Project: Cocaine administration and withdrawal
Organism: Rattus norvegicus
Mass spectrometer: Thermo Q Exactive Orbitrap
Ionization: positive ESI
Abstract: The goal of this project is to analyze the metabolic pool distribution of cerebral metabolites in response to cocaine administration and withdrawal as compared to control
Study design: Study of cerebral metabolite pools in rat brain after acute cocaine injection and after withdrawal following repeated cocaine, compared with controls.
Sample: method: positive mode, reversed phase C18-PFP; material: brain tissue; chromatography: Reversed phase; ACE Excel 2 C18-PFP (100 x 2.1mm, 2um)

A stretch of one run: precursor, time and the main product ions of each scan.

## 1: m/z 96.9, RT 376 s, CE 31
55.0 18
67.2 3
68.1 4
69.2 100
79.0 60
96.9 14

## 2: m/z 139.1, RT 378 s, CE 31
107.1 62
121.1 100
125.1 11
139.1 11

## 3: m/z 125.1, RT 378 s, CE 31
93.0 10
107.0 100
125.0 9

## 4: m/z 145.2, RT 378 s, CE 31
85.1 52
86.1 4
99.1 20
127.0 100

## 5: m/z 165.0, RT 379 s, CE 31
118.0 22
132.0 94
133.0 100
134.0 58
135.1 4
150.0 5

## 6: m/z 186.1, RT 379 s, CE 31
110.1 19
153.9 100
167.1 14
168.2 8
169.0 9
170.0 3
171.8 6

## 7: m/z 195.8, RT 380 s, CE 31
164.1 100

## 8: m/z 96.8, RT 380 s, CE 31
54.9 3
67.1 6
68.1 5
69.1 100
79.2 6
97.0 4

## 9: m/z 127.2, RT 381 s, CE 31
71.2 5
82.1 7
84.1 6
85.2 7
95.1 7
99.1 7
100.2 12
109.0 100
110.1 11
127.1 15

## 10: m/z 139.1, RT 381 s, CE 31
83.1 3
107.0 53
121.0 100
125.0 9
139.1 11

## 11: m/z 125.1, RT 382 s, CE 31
93.1 7
107.1 100
125.1 6

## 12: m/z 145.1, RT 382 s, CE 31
85.1 51
86.2 4
99.2 22
127.1 100

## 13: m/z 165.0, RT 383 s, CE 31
118.0 21
132.0 90
133.0 100
134.0 51
135.0 3
149.9 5

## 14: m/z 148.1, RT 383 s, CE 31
88.2 6
101.1 19
102.1 45
120.4 3
121.1 29
129.1 79
130.1 100

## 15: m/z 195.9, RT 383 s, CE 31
164.1 100

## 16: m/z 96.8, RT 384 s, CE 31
55.0 37
67.9 21
69.1 100
79.1 98
81.3 9
97.0 45

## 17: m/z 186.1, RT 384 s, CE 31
110.1 100
126.1 14
139.1 21
140.2 22
153.9 34
157.1 23
167.1 95
168.1 49
169.0 55
170.0 41

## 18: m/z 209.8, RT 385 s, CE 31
139.2 9
163.1 16
164.0 9
167.1 11
177.2 12
178.0 100
180.0 6
182.0 7
191.1 7
192.1 10

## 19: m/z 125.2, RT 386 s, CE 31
93.0 11
107.1 100
125.0 10

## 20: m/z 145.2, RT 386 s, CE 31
85.1 32
99.1 26
127.0 100

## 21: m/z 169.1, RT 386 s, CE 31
107.2 8
109.2 5
123.1 15
126.2 4
136.9 42
140.2 8
141.1 44
150.2 13
151.1 100
152.1 8

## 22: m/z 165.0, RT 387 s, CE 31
118.0 21
132.0 84
133.0 100
134.0 49
134.9 3
149.9 5

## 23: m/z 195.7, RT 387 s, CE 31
164.0 100

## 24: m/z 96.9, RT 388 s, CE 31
55.0 10
67.2 4
68.2 8
69.2 71
70.1 5
79.1 100
96.9 5

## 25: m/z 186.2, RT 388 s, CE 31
110.1 100
139.1 14
140.2 18
143.1 21
154.0 23
157.1 26
167.1 87
168.2 57
169.1 81
170.1 69

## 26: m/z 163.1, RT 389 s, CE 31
89.0 6
107.1 22
117.1 8
118.0 22
130.0 6
131.1 18
132.0 100
134.0 63
145.1 11
150.1 5

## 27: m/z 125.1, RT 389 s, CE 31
93.1 10
107.0 100
125.0 10

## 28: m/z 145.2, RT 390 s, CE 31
85.1 34
99.2 26
127.0 100

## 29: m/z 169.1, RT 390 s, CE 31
107.1 9
109.2 6
123.1 18
125.2 4
137.1 35
140.1 6
141.2 51
150.3 20
151.1 100
152.2 8

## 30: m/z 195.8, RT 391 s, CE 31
164.0 100

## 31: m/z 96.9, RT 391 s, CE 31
55.1 4
69.1 21
79.0 100

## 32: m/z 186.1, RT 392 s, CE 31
110.1 84
139.1 14
140.2 14
143.2 14
154.0 23
157.0 24
167.1 83
168.1 35
169.0 61
170.0 100

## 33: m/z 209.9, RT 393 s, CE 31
139.1 5
163.1 10
164.1 7
167.2 6
177.9 100
182.0 3
191.1 3
192.1 4

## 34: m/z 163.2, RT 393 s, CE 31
89.1 7
107.1 27
117.1 9
118.1 23
129.9 4
131.1 18
132.0 100
133.9 59
145.0 13
150.0 5

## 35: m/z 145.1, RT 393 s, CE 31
85.1 34
99.1 24
127.0 100

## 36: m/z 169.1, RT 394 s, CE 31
107.1 7
109.1 4
123.2 13
137.1 20
140.2 7
141.1 43
149.1 3
151.0 100
152.2 7

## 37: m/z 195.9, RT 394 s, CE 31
164.0 100

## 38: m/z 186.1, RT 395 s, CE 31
110.1 81
139.1 12
140.2 13
142.9 21
154.0 18
157.1 21
167.1 75
168.2 48
169.1 57
170.1 100

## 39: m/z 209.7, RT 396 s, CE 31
139.0 9
163.0 22
164.0 9
167.1 8
177.1 7
178.0 100
180.0 3
182.0 4
191.1 6
192.0 7

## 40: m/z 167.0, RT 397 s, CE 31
120.1 79
121.1 47
123.1 12
134.1 11
135.0 100
136.0 7
138.1 22
139.1 20
148.0 11
149.1 54

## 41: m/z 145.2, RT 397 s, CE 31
85.1 37
99.1 26
127.1 100

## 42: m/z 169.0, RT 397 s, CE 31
107.2 6
109.2 5
123.1 17
137.1 19
140.2 8
141.1 48
149.0 4
150.3 18
151.1 100
152.1 7

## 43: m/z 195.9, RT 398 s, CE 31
163.9 100

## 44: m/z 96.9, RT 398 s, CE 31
55.2 6
69.0 15
79.1 100

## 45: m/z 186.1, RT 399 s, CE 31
110.1 59
120.1 10
139.2 13
140.1 10
143.1 19
157.1 17
167.1 65
168.2 38
169.1 53
170.0 100

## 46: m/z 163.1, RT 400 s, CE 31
89.1 16
107.1 56
117.1 14
118.0 22
119.1 6
130.0 10
131.0 17
132.0 100
134.0 61
145.1 18

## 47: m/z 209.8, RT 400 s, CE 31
139.1 6
163.0 16
164.1 7
167.2 6
178.0 100
182.0 3
191.0 4
192.0 5

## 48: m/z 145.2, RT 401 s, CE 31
85.1 37
99.1 25
127.0 100

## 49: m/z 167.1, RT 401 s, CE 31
120.1 100
121.1 57
123.1 9
134.1 13
135.0 88
138.1 22
139.1 26
148.0 13
149.0 63
150.1 11

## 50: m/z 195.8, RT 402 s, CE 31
163.9 100

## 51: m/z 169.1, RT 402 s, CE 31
107.1 7
109.1 7
123.2 16
126.2 3
137.1 16
140.3 8
141.1 50
150.3 15
151.1 100
152.1 6

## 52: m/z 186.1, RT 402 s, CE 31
95.0 10
110.1 48
120.1 14
140.2 11
143.1 16
157.1 14
167.1 54
168.2 38
169.1 43
170.0 100

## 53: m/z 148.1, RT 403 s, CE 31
88.2 4
101.1 12
102.1 46
121.1 16
129.1 47
130.1 100
131.1 3

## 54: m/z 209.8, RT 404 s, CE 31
139.2 7
163.1 14
164.0 6
167.1 6
177.9 100
182.0 3
191.1 4
192.0 5

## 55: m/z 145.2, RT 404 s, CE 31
85.1 39
99.1 27
127.0 100

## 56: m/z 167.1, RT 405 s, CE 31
120.1 100
121.1 69
123.1 15
125.2 11
135.0 66
138.1 24
139.1 29
148.0 16
149.1 67
150.2 12

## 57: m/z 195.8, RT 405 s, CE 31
163.1 7
164.0 100
178.0 4

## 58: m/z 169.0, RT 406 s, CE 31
107.2 7
109.1 5
123.2 17
137.0 9
140.2 8
141.1 44
150.2 14
151.1 100
152.1 6

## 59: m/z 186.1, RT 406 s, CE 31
104.1 13
110.1 43
120.0 15
123.2 9
142.9 19
157.1 14
167.1 47
168.3 30
169.1 40
170.0 100

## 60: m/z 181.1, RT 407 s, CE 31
133.2 59
134.1 100
135.1 31
149.0 85
152.1 14
153.2 4
162.1 13
163.1 20
164.1 5
